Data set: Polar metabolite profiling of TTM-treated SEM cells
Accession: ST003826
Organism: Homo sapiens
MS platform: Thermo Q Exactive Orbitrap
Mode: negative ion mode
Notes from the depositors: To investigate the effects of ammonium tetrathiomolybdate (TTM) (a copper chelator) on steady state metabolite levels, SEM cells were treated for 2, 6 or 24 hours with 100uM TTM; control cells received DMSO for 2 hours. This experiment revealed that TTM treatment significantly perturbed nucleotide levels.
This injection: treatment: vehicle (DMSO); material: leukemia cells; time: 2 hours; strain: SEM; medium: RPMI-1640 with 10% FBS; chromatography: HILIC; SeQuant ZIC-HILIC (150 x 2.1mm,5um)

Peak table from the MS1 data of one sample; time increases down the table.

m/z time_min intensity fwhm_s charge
138.015 18.49 2.1e5 20 -
256.926 18.51 2.8e6 26 -
270.942 18.51 2.7e6 24 -
310.934 18.51 1.9e6 25 -
484.849 18.51 1.8e6 21 -
368.383 18.51 1.8e6 20 -
613.801 18.51 1.6e6 18 -
401.369 18.51 1.5e6 22 -
293.919 18.51 1.5e6 21 -
758.756 18.51 1.4e6 21 -
359.891 18.51 1.2e6 21 -
150.962 18.51 1.0e6 28 -
162.967 18.51 1.0e6 25 -
182.988 18.51 6.1e5 25 -
375.922 18.51 5.8e5 21 -
84.990 18.51 5.5e5 35 -
408.883 18.51 5.0e5 7 -
683.441 18.51 4.4e5 9 -
378.886 18.51 4.2e5 21 -
185.971 18.51 4.1e5 20 -
580.311 18.51 3.5e5 10 -
122.972 18.51 3.5e5 9 -
595.817 18.51 3.4e5 15 -
305.919 18.51 3.0e5 22 -
162.949 18.51 2.8e5 31 -
944.023 18.51 2.7e5 10 -
278.927 18.51 2.6e5 26 -
184.963 18.51 2.3e5 13 -
162.903 18.51 2.2e5 20 -
103.413 18.51 2.2e5 16 -
191.950 18.51 2.0e5 16 -
314.899 18.53 2.7e6 18 1
296.919 18.53 2.4e6 23 -
163.963 18.53 2.0e6 25 -
124.001 18.53 1.8e6 28 -
106.041 18.53 1.5e6 5 -
402.883 18.53 1.4e6 20 -
416.899 18.53 1.4e6 21 -
162.954 18.53 1.1e6 32 -
560.316 18.53 6.9e5 17 -
109.040 18.53 5.2e5 5 -
400.846 18.53 5.1e5 16 -
950.688 18.53 5.1e5 18 -
826.731 18.53 4.8e5 16 -
243.978 18.53 4.7e5 26 -
754.084 18.53 4.4e5 13 -
970.683 18.53 4.3e5 18 -
739.260 18.53 4.1e5 20 -
508.849 18.53 3.6e5 17 -
637.294 18.53 3.4e5 14 -
813.737 18.53 2.5e5 9 -
505.847 18.53 2.4e5 13 -
138.999 18.53 2.3e5 26 -
162.953 18.55 1.3e6 26 -
844.725 18.55 1.1e6 22 -
877.710 18.55 9.6e5 17 1
134.973 18.55 9.6e5 25 -
400.840 18.55 6.3e5 21 -
182.004 18.55 5.0e5 26 -
860.049 18.55 5.0e5 18 3
168.973 18.55 4.5e5 25 -
732.093 18.55 3.4e5 23 -
692.783 18.55 3.0e5 15 -
454.351 18.55 2.6e5 15 -
389.876 18.55 2.2e5 17 -
372.893 18.55 2.2e5 33 -
559.814 18.57 3.5e6 20 1
190.955 18.57 3.3e6 26 -
652.789 18.57 2.9e6 18 1
685.777 18.57 2.4e6 20 -
362.891 18.57 1.9e6 22 -
579.810 18.57 1.7e6 16 -
908.709 18.57 1.6e6 20 -
453.849 18.57 1.5e6 18 -
480.852 18.57 1.0e6 21 -
167.960 18.57 8.8e5 25 -
614.801 18.57 6.6e5 17 -
334.880 18.57 6.4e5 23 -
633.295 18.57 5.6e5 18 -
555.825 18.57 5.1e5 22 -
522.862 18.57 4.6e5 17 -
666.782 18.57 4.4e5 7 -
244.963 18.57 4.3e5 23 -
356.904 18.57 3.8e5 22 -
306.921 18.57 3.4e5 35 -
789.406 18.57 3.3e5 24 -
165.973 18.57 3.2e5 22 -
91.639 18.57 3.0e5 21 -
205.006 18.57 2.9e5 9 -
760.756 18.57 2.9e5 20 -
720.768 18.57 2.7e5 17 -
146.987 18.57 2.6e5 15 -
91.637 18.57 2.4e5 21 -
314.918 18.57 2.3e5 23 -
632.793 18.59 2.8e6 21 -
203.986 18.59 2.6e6 28 -
309.950 18.59 2.4e6 26 -
348.387 18.59 2.0e6 18 -
526.827 18.59 1.1e6 18 -
368.884 18.59 1.0e6 18 -
165.040 18.59 9.6e5 6 -
897.706 18.59 9.3e5 20 -
270.928 18.59 8.8e5 24 -
162.966 18.59 7.8e5 23 -
895.371 18.59 5.3e5 17 -
268.909 18.59 3.6e5 25 -
772.749 18.59 3.0e5 16 -
478.856 18.59 2.4e5 14 -
79.865 18.59 2.1e5 20 -
468.855 18.61 9.4e5 22 -
719.263 18.61 5.5e5 16 -
185.976 18.61 4.7e5 23 -
767.416 18.61 3.6e5 11 -
315.401 18.61 2.5e5 18 2
237.932 18.62 2.8e6 26 -
187.955 18.62 1.5e6 25 1
164.964 18.62 1.5e6 29 -
211.952 18.62 1.4e6 24 -
253.926 18.62 1.2e6 18 -
383.889 18.62 9.6e5 18 -
399.883 18.62 9.3e5 21 -
227.947 18.62 9.3e5 23 -
164.978 18.62 8.7e5 24 -
82.975 18.62 7.0e5 14 -
124.971 18.62 5.2e5 29 -
199.955 18.62 4.3e5 26 -
574.819 18.62 3.4e5 18 -
100.989 18.62 3.3e5 16 -
122.962 18.62 2.8e5 8 -
99.043 18.62 2.5e5 24 -
270.961 18.62 2.3e5 24 -
845.727 18.62 2.2e5 16 -
449.860 18.64 1.3e6 21 -
168.961 18.64 4.7e5 29 -
226.017 18.64 4.4e5 50 -
99.006 18.64 4.4e5 22 -
686.278 18.64 4.2e5 20 -
147.962 18.64 4.1e5 20 -
613.299 18.64 4.1e5 18 -
200.957 18.64 2.4e5 25 -
318.951 18.64 2.4e5 22 -
122.972 18.66 3.3e5 7 -
878.211 18.66 2.6e5 24 -
162.971 18.66 2.3e5 16 -
268.912 18.66 2.1e5 10 -
174.954 18.66 2.1e5 17 -
100.001 18.68 4.5e5 22 -
134.985 18.68 1.9e5 16 -
898.206 18.70 2.1e5 8 -
102.990 18.72 3.7e5 36 -
122.972 18.72 2.9e5 6 -
983.674 18.72 2.8e5 24 -
944.022 18.72 2.2e5 8 -
122.963 18.74 2.7e5 8 -
106.041 18.80 6.7e5 9 -
109.040 18.80 5.7e5 5 -
98.025 18.80 2.4e5 41 -
693.764 18.82 3.0e5 13 -
156.955 18.82 2.0e5 7 -
640.780 18.84 3.6e5 8 -
746.745 18.84 2.9e5 7 -
779.732 18.84 2.9e5 8 -
832.712 18.84 2.8e5 8 -
799.728 18.84 2.4e5 8 -
852.714 18.84 2.3e5 15 -
138.941 18.85 2.4e6 6 -
408.854 18.85 9.0e5 12 -
355.872 18.85 7.2e5 13 1
673.768 18.85 4.4e5 8 -
946.667 18.85 3.3e5 8 -
620.785 18.85 3.1e5 9 -
522.805 18.87 1.1e6 13 1
375.869 18.87 7.3e5 12 -
562.799 18.87 6.5e5 13 -
840.703 18.87 4.6e5 10 -
567.801 18.87 3.3e5 9 -
726.749 18.87 3.0e5 9 -
456.834 18.89 1.7e6 14 1
628.772 18.89 7.8e5 10 1
352.867 18.89 3.4e5 16 -
116.928 18.89 2.3e5 27 -
135.030 18.91 3.0e6 6 -
293.898 18.91 4.6e5 20 -
734.736 18.91 4.5e5 10 -
359.870 18.91 3.1e5 14 -
311.881 18.91 2.6e5 21 -
681.754 18.91 2.2e5 8 -
284.898 18.93 6.1e5 21 -
856.676 18.93 3.2e5 7 -
383.855 18.93 2.2e5 15 -
701.750 18.93 2.2e5 7 -
689.741 18.93 2.0e5 12 -
962.639 18.93 2.0e5 8 -
363.859 18.95 3.6e5 13 -
750.711 18.95 3.2e5 12 -
636.758 18.95 2.0e5 9 -
578.772 18.97 3.6e5 16 -
872.650 18.97 2.2e5 12 -
351.873 18.97 2.1e5 15 -
472.808 18.99 1.0e6 21 -
